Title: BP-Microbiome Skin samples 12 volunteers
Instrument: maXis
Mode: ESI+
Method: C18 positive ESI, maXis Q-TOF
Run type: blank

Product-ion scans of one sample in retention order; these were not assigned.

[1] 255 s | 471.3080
strong (>30%): 102.0891 107.9590 132.9872 212.9859 235.9019 334.8088 374.8382 394.9256 414.7960 471.3100

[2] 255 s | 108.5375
strong (>30%): 98.0141 98.5117
medium (5-30%): 86.5039 87.0038 98.7456 98.7871 99.2500 99.3887

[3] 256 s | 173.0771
strong (>30%): 111.9570 130.9660 156.1043 156.9723 173.0799

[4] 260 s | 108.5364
strong (>30%): 97.5167 98.5130

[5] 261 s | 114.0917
strong (>30%): 114.0927
medium (5-30%): 113.9026 114.0426

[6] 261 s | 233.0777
strong (>30%): 214.9951 230.0817 233.0750
medium (5-30%): 143.0655 167.9548 197.1575 215.1963

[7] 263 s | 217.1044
strong (>30%): 133.9194 176.9370 217.1041
medium (5-30%): 80.9458 174.0822 174.9330

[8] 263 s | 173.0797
strong (>30%): 113.9621 114.0915 154.9885 173.0815
medium (5-30%): 132.0032

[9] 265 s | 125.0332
strong (>30%): 106.9903 107.9528 125.0355

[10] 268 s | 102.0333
strong (>30%): 79.0186 88.0266 97.0306
medium (5-30%): 84.9596

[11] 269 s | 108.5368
strong (>30%): 89.5062 98.0141 98.5128 98.5402 98.8207 98.9037
medium (5-30%): 98.7732

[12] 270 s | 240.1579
strong (>30%): 80.9494 95.0841 149.0596 151.1022 167.0656 167.0853 195.1238 195.1447 218.0227 240.1552
